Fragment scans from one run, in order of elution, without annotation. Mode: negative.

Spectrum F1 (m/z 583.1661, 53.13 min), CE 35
**dominant, > 50 %** 540.4227
**intermediate, 10–50 %** 521.3459 539.6975 551.2972
**minor, ≤ 10 %** 274.0181 275.3174 309.1460 371.7292 390.9653 422.1621 435.3469 436.2244 498.3265 531.9411 533.1938 538.2305 552.2486 566.0352

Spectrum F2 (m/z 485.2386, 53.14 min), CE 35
**dominant, > 50 %** 439.3487 441.2419 466.8585
**intermediate, 10–50 %** 195.9384 345.1528 347.3807 367.2380 377.3054 381.4429 389.3327 397.1495 405.1714 440.5023 443.9878 448.3194 449.2228 453.5121 468.4066

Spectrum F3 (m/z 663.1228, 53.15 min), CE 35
**dominant, > 50 %** 619.2698
**intermediate, 10–50 %** 577.2005

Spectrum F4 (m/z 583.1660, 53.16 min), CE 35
**dominant, > 50 %** 540.2110
**intermediate, 10–50 %** 551.4764 552.5368 566.0800
**minor, ≤ 10 %** 255.2845 273.2449 275.1292 358.2284 404.2994 435.1882 498.1031 538.5916 566.6901 575.8782

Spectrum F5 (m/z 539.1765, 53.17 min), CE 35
**dominant, > 50 %** 203.0468
**intermediate, 10–50 %** 245.1181 497.2567
**minor, ≤ 10 %** 160.0125 479.3810

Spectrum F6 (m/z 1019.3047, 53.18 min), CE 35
**dominant, > 50 %** 1001.2622
**intermediate, 10–50 %** 699.1829 857.0558 875.3107 943.4060 975.2617
**minor, ≤ 10 %** 371.4536 477.6972 485.2268 544.6372 579.5975 658.4823 833.2705 880.3934 894.9833 973.5557 974.2235 989.5540

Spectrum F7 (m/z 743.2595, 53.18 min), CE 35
**dominant, > 50 %** 309.1049 471.2011 625.2526
**intermediate, 10–50 %** 607.1018 725.4495
**minor, ≤ 10 %** 257.1019 275.1778 291.1025 427.2786 453.1850 489.1455 563.3610 589.2737 643.4460 681.0436 699.3104 707.2827 724.7065

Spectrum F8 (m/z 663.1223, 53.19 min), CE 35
**dominant, > 50 %** 619.2010
**intermediate, 10–50 %** 577.2891

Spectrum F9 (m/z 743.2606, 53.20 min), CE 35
**dominant, > 50 %** 309.1185 471.1144 625.3682
**intermediate, 10–50 %** 315.2853 427.3006 470.3786 607.2691 624.5391 643.2903 725.1967
**minor, ≤ 10 %** 257.1270 291.1291 308.0942 453.0800 489.2610 563.2917 589.2219 707.3232

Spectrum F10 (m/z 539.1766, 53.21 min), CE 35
**dominant, > 50 %** 203.0529
**intermediate, 10–50 %** 245.0709 497.2361
**minor, ≤ 10 %** 160.0312 479.3304

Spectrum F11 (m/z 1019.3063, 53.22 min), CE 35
**dominant, > 50 %** 296.7253 705.8248 957.3953 975.4554 1001.6492
**intermediate, 10–50 %** 451.2897 709.5848 725.1608 728.8993 756.9966 837.2310 843.7388 899.5780 912.2909 933.3127 986.3335 988.1538 999.5342

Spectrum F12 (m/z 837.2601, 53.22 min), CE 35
**dominant, > 50 %** 311.1608 525.2831 807.2932
**intermediate, 10–50 %** 463.2134 495.2288 511.3277 639.3954 687.3787
**minor, ≤ 10 %** 297.1660 625.3658 655.3384 669.4268 793.2105 818.3926 819.3271

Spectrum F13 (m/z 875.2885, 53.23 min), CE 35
**dominant, > 50 %** 599.2447 745.2960
**intermediate, 10–50 %** 257.0978 275.1200 309.0662 565.2186 567.2560 598.3098 744.2849 830.2901 831.2587 856.5469 857.4153
**minor, ≤ 10 %** 291.2425 307.1739 521.3710 581.2402 726.4949

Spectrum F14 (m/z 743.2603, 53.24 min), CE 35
**dominant, > 50 %** 471.2234 625.1719
**intermediate, 10–50 %** 309.1805 489.2058 607.2858 643.3930 725.2652
**minor, ≤ 10 %** 275.1334 291.0997 308.2999 315.2197 427.2007 470.2806 545.4027 563.1594 589.2770 699.3079 724.5893

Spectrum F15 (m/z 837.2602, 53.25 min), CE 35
**dominant, > 50 %** 311.1085 525.2714 807.2766
**intermediate, 10–50 %** 463.2427 511.2858 625.3235 639.3665 687.2755
**minor, ≤ 10 %** 327.2870 495.2754 655.3334 669.2833 800.3983 818.4384 819.3825

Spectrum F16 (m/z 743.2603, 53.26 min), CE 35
**dominant, > 50 %** 309.1419 626.3277
**intermediate, 10–50 %** 310.1916 471.1465 472.2711 608.3521 625.3030 644.3818 726.4908
**minor, ≤ 10 %** 257.1312 291.0270 315.3526 427.2839 489.2940 564.2542 700.3032 708.3169 725.8635

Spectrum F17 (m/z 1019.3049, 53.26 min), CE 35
**dominant, > 50 %** 308.7762 611.2565 857.0909 959.6122 1001.2012
**intermediate, 10–50 %** 433.4737 626.1107 636.5413 654.1494 696.4487 715.0711 743.1783 823.4868 887.2325 920.3994 973.2592 988.3938 1001.9814

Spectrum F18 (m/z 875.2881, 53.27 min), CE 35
**dominant, > 50 %** 599.3822 745.2981 830.3144 831.4508 857.3116
**intermediate, 10–50 %** 257.1276 275.1338 309.1660 323.2520 565.3193 567.2100 598.7534 744.2741 856.4200
**minor, ≤ 10 %** 289.2243 291.2910 307.1850 813.3553

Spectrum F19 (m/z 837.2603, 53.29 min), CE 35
**dominant, > 50 %** 311.2118 525.3370 807.2245
**intermediate, 10–50 %** 463.2178 511.2131 639.3500 687.2901
**minor, ≤ 10 %** 495.2070 625.3290 655.4296 669.3520 818.3802

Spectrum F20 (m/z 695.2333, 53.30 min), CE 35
**dominant, > 50 %** 337.1818
**minor, ≤ 10 %** 274.9034 309.1552 327.3037 339.2334 401.3127 419.3386 677.4068

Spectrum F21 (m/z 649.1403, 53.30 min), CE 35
**dominant, > 50 %** 605.2824
**intermediate, 10–50 %** 473.3878 573.3658 617.4655
**minor, ≤ 10 %** 361.9998 401.2405 501.8146 569.3527 572.5884 589.4723 603.4423 631.3916 640.7757

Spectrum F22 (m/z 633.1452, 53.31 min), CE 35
**dominant, > 50 %** 589.3226
**intermediate, 10–50 %** 427.1235 456.4915 457.3670 471.3370 501.0157 517.3812 537.4927 573.3376 587.5208 615.3848
**minor, ≤ 10 %** 240.8628 297.2694 323.3667 399.4496 519.5115 585.8138 601.5403

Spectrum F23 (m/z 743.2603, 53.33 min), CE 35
**dominant, > 50 %** 309.1564 471.1359 472.2202 545.2499 546.3497 626.3286
**intermediate, 10–50 %** 310.2552 329.3383 431.3067 564.2536 589.2304 590.1238 608.3228 625.2823 644.3552 699.6349 700.3787 726.3165

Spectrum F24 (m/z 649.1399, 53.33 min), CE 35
**dominant, > 50 %** 605.3593
**intermediate, 10–50 %** 473.4680 587.5905 617.4210
**minor, ≤ 10 %** 313.2826 417.0620 457.2943 573.2421 588.7498 603.2835 616.3777 627.5425 629.4243 631.1654

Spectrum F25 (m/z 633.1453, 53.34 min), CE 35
**dominant, > 50 %** 589.1630
**intermediate, 10–50 %** 275.0948 427.2666 456.4310 457.4049 471.0499 501.2077 503.2094 513.1354 569.2132 573.0895 590.2111 614.4478 615.4018
**minor, ≤ 10 %** 254.0298 469.8360 601.4779 611.1349

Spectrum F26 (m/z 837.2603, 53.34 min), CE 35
**dominant, > 50 %** 311.1328 525.2751 807.1809
**intermediate, 10–50 %** 463.2617 511.2619 526.2594 639.2075 687.2814 808.3350
**minor, ≤ 10 %** 312.1732 327.2213 495.2703 512.3123 625.3022 655.3445 669.2451 688.3400 819.2908

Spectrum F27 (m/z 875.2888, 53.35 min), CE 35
**dominant, > 50 %** 565.3215 599.3433 830.3517 831.3671
**intermediate, 10–50 %** 275.2104 307.1401 309.2210 323.1555 503.2809 564.4117 567.3672 581.2088 744.3491 745.2905 813.4158 856.3068 857.2759
**minor, ≤ 10 %** 598.0845

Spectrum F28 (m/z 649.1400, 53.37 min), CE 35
**dominant, > 50 %** 605.3298
**intermediate, 10–50 %** 473.4135 589.4416 604.6848 617.2454 631.3494
**minor, ≤ 10 %** 199.0198 313.2053 375.1219 417.3990 418.4239 481.3008 563.1661 573.4421 587.6236 588.4673 617.9224 629.9340

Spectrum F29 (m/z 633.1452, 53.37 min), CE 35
**dominant, > 50 %** 469.3593 471.1511 587.3043 588.3083 589.1882 615.2053
**intermediate, 10–50 %** 270.0281 272.9773 307.2012 308.1781 321.1988 405.2848 416.8231 446.2511 456.4404 572.6756 596.6058 599.3391

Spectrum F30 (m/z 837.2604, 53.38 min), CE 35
**dominant, > 50 %** 311.0870 525.2756 807.2593
**intermediate, 10–50 %** 463.2044 511.2670 526.3784 639.2061 687.3405 808.3859
**minor, ≤ 10 %** 312.2256 464.3665 495.2015 512.3338 625.3111 640.2667 655.3369 669.2940 688.3015

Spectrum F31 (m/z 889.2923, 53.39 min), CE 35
**dominant, > 50 %** 695.3351 859.2862 871.4064
**intermediate, 10–50 %** 327.2711 337.2512 339.2258 501.2880 513.2470 531.2428 693.2678
**minor, ≤ 10 %** 325.1961 357.2239 369.2274 441.1384 453.2659 735.3118 858.6098 870.7183

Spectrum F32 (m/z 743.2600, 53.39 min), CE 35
**dominant, > 50 %** 546.4217 547.3212 701.3301 727.4295
**intermediate, 10–50 %** 309.1273 310.1196 311.2756 431.2626 432.2282 473.1486 545.1744 565.1566 591.4265 609.2966 626.3809 627.2995 699.2578 700.2570

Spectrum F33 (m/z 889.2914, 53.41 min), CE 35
**dominant, > 50 %** 695.3007 859.2673 871.4036
**intermediate, 10–50 %** 337.1473 339.1495 501.2399 513.2974 531.1460 693.2819
**minor, ≤ 10 %** 313.2216 327.2122 369.2932 377.1758 387.3071 397.2626 441.2262 735.2294 870.5739

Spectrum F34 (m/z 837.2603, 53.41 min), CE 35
**dominant, > 50 %** 311.0927 525.2656 807.2462
**intermediate, 10–50 %** 312.1135 463.2657 511.3073 526.3625 639.2383 687.2338 808.2552
**minor, ≤ 10 %** 464.2904 495.2310 512.3583 625.3093 640.3143 669.3067 688.3864 819.3126

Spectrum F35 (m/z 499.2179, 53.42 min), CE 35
**dominant, > 50 %** 455.3113

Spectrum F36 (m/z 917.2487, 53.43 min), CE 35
**dominant, > 50 %** 899.2099
**intermediate, 10–50 %** 545.2240 887.2342
**minor, ≤ 10 %** 781.3065

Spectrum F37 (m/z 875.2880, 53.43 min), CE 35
**dominant, > 50 %** 565.1782 831.3278
**intermediate, 10–50 %** 275.2086 309.1880 503.3028 566.1754 567.2930 599.1736 745.3210 832.4014 857.2156 858.2683
**minor, ≤ 10 %** 289.1408 291.1003 307.2143 600.2188 701.2635 746.2735

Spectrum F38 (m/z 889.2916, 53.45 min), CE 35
**dominant, > 50 %** 695.2933 859.2861 871.4042
**intermediate, 10–50 %** 327.1239 337.2683 339.2714 501.2759 513.2317 531.2894 693.2406
**minor, ≤ 10 %** 309.2408 325.1433 357.1894 369.2502 387.1790 441.0445 735.4476 870.6723

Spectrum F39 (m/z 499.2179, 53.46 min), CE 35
**dominant, > 50 %** 455.3234

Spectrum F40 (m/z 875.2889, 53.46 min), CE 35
**dominant, > 50 %** 565.2693 831.3853
**intermediate, 10–50 %** 275.0623 309.2322 503.2225 566.2731 599.2584 600.2435 745.2471 832.4413 857.2800
**minor, ≤ 10 %** 257.2063 359.1835 521.2635 564.6063 567.3624 746.3145 858.3511

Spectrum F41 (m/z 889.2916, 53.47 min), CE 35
**dominant, > 50 %** 695.2712 859.2787 871.2844
**intermediate, 10–50 %** 327.1132 337.2971 339.1443 501.2114 513.2565 531.2081 693.3808 696.3821 860.4208 872.2509
**minor, ≤ 10 %** 309.2152 324.2803 369.2924 532.3020 735.3105

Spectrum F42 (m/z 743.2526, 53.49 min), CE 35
**dominant, > 50 %** 545.2435 699.2516
**intermediate, 10–50 %** 563.3380
**minor, ≤ 10 %** 269.1302 309.2081 329.3754 431.2268 471.1504 567.2594 625.2429 707.1757 725.2291

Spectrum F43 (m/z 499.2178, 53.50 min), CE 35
**dominant, > 50 %** 455.3426
**minor, ≤ 10 %** 203.1382

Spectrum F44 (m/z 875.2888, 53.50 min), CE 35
**dominant, > 50 %** 565.1797 831.3354
**intermediate, 10–50 %** 275.1540 309.1722 503.3281 566.2495 599.2007 600.1882 745.2241 746.2969 832.3268 857.3224 858.3506
**minor, ≤ 10 %** 310.1085 359.1343 567.3192 581.3246 695.3382

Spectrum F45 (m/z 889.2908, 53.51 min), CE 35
**dominant, > 50 %** 695.2385 859.2565 860.3621 871.2866
**intermediate, 10–50 %** 327.1140 337.2711 339.2648 501.2948 513.3786 531.2086 532.3417 696.3418 872.4039
**minor, ≤ 10 %** 325.2427 338.3516 369.2377 377.1804 441.0684

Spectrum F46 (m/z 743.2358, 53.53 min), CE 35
**dominant, > 50 %** 545.2329 699.2396
**intermediate, 10–50 %** 563.2742
**minor, ≤ 10 %** 269.1708 309.2549 329.3649 431.2280 471.2108 567.2815 625.3958 725.3674

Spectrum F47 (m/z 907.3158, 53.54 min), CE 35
**dominant, > 50 %** 631.2504 777.2883
**intermediate, 10–50 %** 275.0742 307.2012 309.1643 321.2337 323.1996 597.2605 598.6039 599.4114 613.2675 630.5873 776.3116 875.2722 888.3963 889.4354
**minor, ≤ 10 %** 759.1831 863.5097

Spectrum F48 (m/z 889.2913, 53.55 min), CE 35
**dominant, > 50 %** 695.2889 859.3057 871.2991
**intermediate, 10–50 %** 337.2097 339.2009 501.2010 531.2356 696.3160 860.3394 872.3048
**minor, ≤ 10 %** 309.2095 325.2586 327.1698 369.1521 502.3118 513.2240 532.2260 735.3041

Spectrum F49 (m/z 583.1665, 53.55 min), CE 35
**dominant, > 50 %** 255.2697 399.2937 539.0697
**intermediate, 10–50 %** 257.0998 275.1635 276.0978 291.2897 293.3426 309.1736 363.1065 429.4782 435.1539 453.0922 500.7906 513.5726 523.1923 531.5905 567.1937

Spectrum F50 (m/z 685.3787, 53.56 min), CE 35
**dominant, > 50 %** 523.4395
**intermediate, 10–50 %** 477.3431 522.7629
**minor, ≤ 10 %** 505.4164 667.3310

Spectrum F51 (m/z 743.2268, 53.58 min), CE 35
**dominant, > 50 %** 545.2282
**intermediate, 10–50 %** 563.3216 699.2726
**minor, ≤ 10 %** 269.1229 431.2927 725.2977

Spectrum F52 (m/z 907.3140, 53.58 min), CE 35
**dominant, > 50 %** 631.3475 889.3491
**intermediate, 10–50 %** 275.1016 307.2097 309.2542 323.2685 599.3170 630.2553 776.6451 777.3155 863.2808 875.3841
**minor, ≤ 10 %** 565.3640 597.4312 598.5026 613.2875 874.6851 888.1958

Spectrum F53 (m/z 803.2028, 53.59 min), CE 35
**dominant, > 50 %** 759.3365

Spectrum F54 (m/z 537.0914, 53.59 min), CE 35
**dominant, > 50 %** 283.0201
**intermediate, 10–50 %** 243.1564 493.2556
**minor, ≤ 10 %** 429.3112 451.2393 519.1400

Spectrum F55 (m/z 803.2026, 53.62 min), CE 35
**dominant, > 50 %** 759.3084

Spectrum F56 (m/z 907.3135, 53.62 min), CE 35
**dominant, > 50 %** 631.4119 777.2833 889.4160
**intermediate, 10–50 %** 307.1193 309.2114 323.2529 599.1968 630.6700 875.2868 888.3868
**minor, ≤ 10 %** 257.0172 275.0841 355.2170 501.3486 597.2265 613.3194 632.4272 876.3253

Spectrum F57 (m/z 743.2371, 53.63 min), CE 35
**dominant, > 50 %** 545.3093 699.3264
**intermediate, 10–50 %** 563.2679
**minor, ≤ 10 %** 269.0984 309.1802 625.2671 707.4076 725.3694

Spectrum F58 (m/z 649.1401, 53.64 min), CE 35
**dominant, > 50 %** 487.3763 606.2784
**intermediate, 10–50 %** 346.2476 473.5535 488.4916 587.1646 603.5020 605.6288 631.2610
**minor, ≤ 10 %** 331.2869 418.9816 472.1573 482.1437 554.3777 574.1314 585.0135 602.5336 632.2760

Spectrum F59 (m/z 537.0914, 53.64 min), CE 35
**dominant, > 50 %** 283.0309
**intermediate, 10–50 %** 243.1763 493.1680
**minor, ≤ 10 %** 327.1215 429.3096 451.1389

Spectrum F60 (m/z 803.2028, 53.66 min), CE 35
**dominant, > 50 %** 759.2502

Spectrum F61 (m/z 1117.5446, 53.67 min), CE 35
**dominant, > 50 %** 955.5875
**intermediate, 10–50 %** 523.4688
**minor, ≤ 10 %** 937.5515 1099.5054

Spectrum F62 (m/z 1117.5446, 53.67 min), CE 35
**dominant, > 50 %** 955.5879
**intermediate, 10–50 %** 523.4500 956.5500
**minor, ≤ 10 %** 595.3553 937.5360 1099.5159

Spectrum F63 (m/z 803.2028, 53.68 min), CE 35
**dominant, > 50 %** 760.2720
**intermediate, 10–50 %** 759.2241
**minor, ≤ 10 %** 659.6354 785.3546

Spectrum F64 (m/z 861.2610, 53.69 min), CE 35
**dominant, > 50 %** 503.2332
**intermediate, 10–50 %** 359.2232 401.1160 443.2296
**minor, ≤ 10 %** 309.1786 344.2949 431.2043 517.2609 585.2448 731.3683 843.4319

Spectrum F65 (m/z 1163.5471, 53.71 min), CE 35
**dominant, > 50 %** 1007.8499 1035.0408 1142.7241
**intermediate, 10–50 %** 767.3279 853.3798 861.3715 979.6046 980.4097 983.3641 1000.4855 1001.8392 1015.3774 1067.7588 1070.5087 1106.7859 1119.4233 1143.7112
**minor, ≤ 10 %** 1134.6047

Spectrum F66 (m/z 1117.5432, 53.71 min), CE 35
**dominant, > 50 %** 955.5338
**intermediate, 10–50 %** 523.5201 956.5521
**minor, ≤ 10 %** 937.4761

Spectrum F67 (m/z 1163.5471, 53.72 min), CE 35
**dominant, > 50 %** 1085.6217 1120.6138
**intermediate, 10–50 %** 362.3249 367.4249 567.2404 687.2418 860.2797 922.8400 1002.7593 1059.9011 1062.8411 1116.7817 1143.8103 1144.8518
**minor, ≤ 10 %** 774.9961 840.2682

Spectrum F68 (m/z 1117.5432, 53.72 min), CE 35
**dominant, > 50 %** 956.6035
**intermediate, 10–50 %** 955.8348 957.6318
**minor, ≤ 10 %** 523.5164 524.5171 938.0425 938.7340 1100.4963

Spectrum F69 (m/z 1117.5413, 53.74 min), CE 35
**dominant, > 50 %** 955.5541
**intermediate, 10–50 %** 523.5361
**minor, ≤ 10 %** 595.3684 937.5986 1099.5947

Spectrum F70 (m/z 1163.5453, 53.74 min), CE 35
**dominant, > 50 %** 1001.6781
**intermediate, 10–50 %** 524.3786 596.9600 724.5822 1000.6555 1097.5427 1115.2600 1142.5522 1143.5901 1145.6194
**minor, ≤ 10 %** 999.5996 1119.7766

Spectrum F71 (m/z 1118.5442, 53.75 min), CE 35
**dominant, > 50 %** 955.5620 956.5620
**intermediate, 10–50 %** 523.5218
**minor, ≤ 10 %** 524.4866 937.4604 938.6051 1099.5645

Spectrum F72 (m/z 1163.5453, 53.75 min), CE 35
**dominant, > 50 %** 825.5546 982.5033 1120.5604 1146.2805
**intermediate, 10–50 %** 367.2146 800.6823 848.2866 946.4340 961.2301 978.5131 1003.0073 1033.3879 1102.3169 1144.2747

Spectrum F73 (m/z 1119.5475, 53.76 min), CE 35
**dominant, > 50 %** 956.5933
**intermediate, 10–50 %** 955.7100 957.5815
**minor, ≤ 10 %** 523.4919 524.5016 938.4934 1100.5481

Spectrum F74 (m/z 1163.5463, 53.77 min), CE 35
**dominant, > 50 %** 1143.7518
**intermediate, 10–50 %** 936.2408 981.5907 999.4069 1000.3656 1001.6925 1101.7266 1142.7522
**minor, ≤ 10 %** 543.4434 825.4650 940.9637 979.1506 1145.5239

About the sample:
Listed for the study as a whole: Petroselinum crispum, blank sample
Mass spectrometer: LTQ-FT (Thermo Fisher Scientific)
Sample: cultivar: Paramount; treatment: cultivation shelf grown, 15N labeled; organism: Petroselinum crispum
Study: LC-MS analysis of parsley
Repository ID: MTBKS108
